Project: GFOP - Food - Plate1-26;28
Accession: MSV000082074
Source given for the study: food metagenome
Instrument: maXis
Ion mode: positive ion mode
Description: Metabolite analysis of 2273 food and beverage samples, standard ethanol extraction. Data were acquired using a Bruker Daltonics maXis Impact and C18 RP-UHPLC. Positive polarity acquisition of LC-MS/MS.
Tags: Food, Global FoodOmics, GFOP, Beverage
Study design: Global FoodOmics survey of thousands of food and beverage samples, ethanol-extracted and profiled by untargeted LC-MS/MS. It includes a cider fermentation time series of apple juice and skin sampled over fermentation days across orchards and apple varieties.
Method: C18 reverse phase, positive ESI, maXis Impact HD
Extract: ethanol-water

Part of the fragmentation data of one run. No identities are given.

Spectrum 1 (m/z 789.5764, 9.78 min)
#mass/charge,Intensity
307.2749,100
133.0914,37
308.2785,22
177.1192,16
89.0642,11
263.2471,7
245.2361,6
221.1471,4
309.2833,4
145.0913,3
134.0944,3
109.1061,2
95.0901,2
175.1035,2
131.0760,2
123.1222,2

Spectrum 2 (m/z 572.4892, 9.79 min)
#mass/charge,Intensity
132.1073,100
441.3904,97
175.0822,78
442.3932,36
307.2746,20
572.4921,10
177.0978,10
127.1043,9
176.0862,9
133.0919,9
133.1093,8
555.4866,5
308.2788,4
443.3954,4
89.0645,4
189.0981,4
165.0972,4
556.4890,3
114.0962,3
111.1220,2

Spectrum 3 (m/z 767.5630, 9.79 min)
#mass/charge,Intensity
307.2752,100
133.0914,36
308.2786,24
177.1192,18
89.0642,12
263.2478,8
245.2355,7
309.2838,5
221.1476,4
109.1057,4
145.0918,3
95.0906,3
123.1224,3
134.0945,3
137.1376,2
175.1036,2
131.0753,2
239.1577,2
163.1540,2

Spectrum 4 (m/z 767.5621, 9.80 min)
#mass/charge,Intensity
307.2745,100
133.0911,37
308.2780,23
177.1189,16
89.0641,13
263.2465,8
245.2359,7
145.0917,4
309.2838,4
221.1464,4
95.0899,4
109.1059,4
123.1214,3
131.0751,3
134.0954,3
101.0640,3
87.0482,3
81.0741,2
121.1064,2
175.1027,2
289.2632,2

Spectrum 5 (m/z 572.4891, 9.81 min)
#mass/charge,Intensity
132.1070,100
441.3893,98
175.0820,79
442.3929,34
307.2739,16
127.1040,13
572.4904,13
176.0854,10
177.0973,10
133.1103,7
555.4868,6
133.0924,5
443.3965,5
165.0974,4
189.0981,3
114.0956,3
308.2772,3
89.0641,3
556.4872,2
203.1146,2

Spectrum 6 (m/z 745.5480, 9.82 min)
#mass/charge,Intensity
307.2750,100
133.0913,36
308.2775,25
177.1189,16
89.0642,13
263.2470,9
245.2354,8
309.2845,5
109.1064,4
221.1455,4
95.0894,4
145.0908,3
123.1219,3
134.0947,3
147.1237,3
137.1381,3
264.2507,3
265.1740,2
149.1388,2
335.3073,2
163.1542,2
289.2635,2
101.0643,2
135.1205,2
161.1384,2
175.1034,2

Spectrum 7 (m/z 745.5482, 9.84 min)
#mass/charge,Intensity
307.2746,100
133.0910,36
308.2780,22
177.1192,17
89.0640,11
263.2472,8
245.2356,8
309.2849,4
95.0898,4
109.1057,3
221.1467,3
145.0921,3
161.1385,3
101.0641,3
134.0947,2
123.1213,2
147.1224,2
175.1557,2
264.2501,2
189.1183,2
87.0486,2
149.1388,2

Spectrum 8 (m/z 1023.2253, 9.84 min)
#mass/charge,Intensity
307.2747,100
308.2781,21
133.0913,13
177.1192,7
351.3030,4
89.0640,4
333.2912,3
289.2631,3
309.2837,3

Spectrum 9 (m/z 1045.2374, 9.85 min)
#mass/charge,Intensity
307.2747,100
133.0911,23
308.2781,21
177.1193,11
89.0641,7
351.3029,5
333.2906,5
289.2633,4
309.2844,3
283.1857,3
221.1472,3
239.1577,3
345.2906,3
1041.7797,3
195.1301,2
363.3029,2
327.2133,2

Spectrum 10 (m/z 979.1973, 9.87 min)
#mass/charge,Intensity
307.2747,100
308.2782,22
133.0912,13
177.1189,7
351.3026,4
89.0641,4
309.2836,4
289.2631,3
333.2917,3

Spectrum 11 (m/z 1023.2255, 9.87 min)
#mass/charge,Intensity
307.2749,100
308.2781,21
133.0912,18
177.1190,10
89.0641,6
351.3029,4
239.1582,4
309.2834,4
283.1852,3
289.2630,3
333.2911,3
195.1303,3
345.2924,3
221.1463,2

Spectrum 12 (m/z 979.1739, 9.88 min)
#mass/charge,Intensity
307.2676,100
308.2711,21
133.0883,15
177.1148,7
89.0620,5
351.2949,4
309.2768,4
289.2565,3
333.2838,3
263.2414,2
